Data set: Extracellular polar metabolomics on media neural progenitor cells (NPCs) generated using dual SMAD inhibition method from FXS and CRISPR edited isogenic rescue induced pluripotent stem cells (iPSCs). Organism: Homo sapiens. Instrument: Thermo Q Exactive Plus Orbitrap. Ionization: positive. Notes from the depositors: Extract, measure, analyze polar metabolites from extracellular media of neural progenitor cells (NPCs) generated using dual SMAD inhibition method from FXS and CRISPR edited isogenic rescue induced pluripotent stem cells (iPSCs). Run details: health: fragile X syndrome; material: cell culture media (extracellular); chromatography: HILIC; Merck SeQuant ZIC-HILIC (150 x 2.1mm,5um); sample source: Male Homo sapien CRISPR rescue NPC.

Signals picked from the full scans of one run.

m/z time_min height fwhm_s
391.101 8.01 8.4e5 13
84.045 8.04 8.7e6 4
250.051 8.04 3.3e6 26
127.087 8.04 1.9e6 28
156.042 8.04 1.5e6 20
165.051 8.04 1.2e6 20
140.068 8.04 9.4e5 20
261.087 8.04 8.5e5 13
200.044 8.04 6.1e5 7
234.077 8.06 7.2e6 30
129.066 8.06 3.9e6 11
104.107 8.08 3.0e6 17
101.071 8.08 2.3e6 6
180.086 8.08 5.9e5 38
104.118 8.11 4.9e6 33
87.092 8.11 2.6e6 27
162.076 8.11 1.5e6 37
86.060 8.11 1.1e6 6
185.032 8.11 7.4e5 20
169.058 8.13 1.8e7 20
296.112 8.13 6.7e6 21
74.097 8.13 5.7e6 4
151.048 8.13 3.8e6 21
152.032 8.13 2.3e6 18
337.096 8.13 5.7e5 24
131.118 8.16 2.7e7 13
130.044 8.16 2.0e6 7
315.114 8.16 1.6e6 17
147.069 8.16 1.5e6 7
153.066 8.16 1.4e6 24
144.065 8.16 7.8e5 45
331.092 8.16 5.9e5 17
130.058 8.18 6.7e5 17
147.064 8.18 6.3e5 13
130.061 8.18 6.3e5 6
130.040 8.18 6.2e5 13
147.082 8.20 2.7e6 16
80.050 8.20 9.6e5 14
147.086 8.20 6.0e5 16
130.050 8.23 4.2e8 16
84.045 8.23 9.9e7 11
148.079 8.23 2.4e7 16
171.076 8.23 9.3e6 16
146.081 8.23 2.7e6 14
102.055 8.23 2.5e6 11
131.047 8.23 1.7e6 10
85.029 8.23 1.1e6 16
133.060 8.23 9.8e5 6
103.087 8.23 7.4e5 24
147.076 8.25 4.3e8 16
148.073 8.25 3.2e6 16
86.060 8.25 3.0e6 21
88.112 8.25 1.4e6 17
128.071 8.25 1.2e6 23
218.128 8.25 8.1e5 17
126.022 8.25 5.8e5 13
130.034 8.27 6.5e5 13
101.071 8.30 9.7e6 17
86.097 8.30 2.4e6 6
130.045 8.30 2.3e6 14
130.046 8.30 1.6e6 7
132.102 8.30 1.2e6 18
130.064 8.30 6.9e5 13
147.094 8.30 6.0e5 14
173.092 8.30 5.7e5 18
194.129 8.32 1.1e6 23
110.060 8.32 6.6e5 62
576.192 8.34 1.7e6 14
381.079 8.34 7.4e5 11
365.105 8.37 1.2e7 13
133.061 8.37 4.0e6 16
191.040 8.37 6.3e5 30
87.056 8.37 5.4e5 18
84.045 8.41 3.1e7 7
280.186 8.41 7.3e5 36
74.097 8.44 6.4e6 33
104.107 8.44 2.6e6 34
193.097 8.44 7.2e5 50
255.097 8.44 5.9e5 24
86.097 8.46 6.6e6 16
211.107 8.46 7.6e5 24
88.076 8.58 1.0e7 24
125.071 8.63 1.4e6 62
104.118 8.65 4.1e6 62
106.050 8.65 3.0e6 16
72.081 8.65 1.8e6 86
126.103 8.65 1.1e6 17
127.087 8.65 1.0e6 27
105.102 8.68 1.0e7 36
146.165 8.68 7.1e5 178
178.122 8.70 5.9e6 52
118.061 8.70 5.4e6 11
138.102 8.70 3.1e6 87
114.103 8.70 1.0e6 69
128.118 8.70 7.4e5 72
177.102 8.70 6.3e5 62
105.102 8.80 1.0e7 12
154.134 8.82 5.4e5 107
88.076 8.87 1.0e7 9
74.097 8.97 9.4e6 22
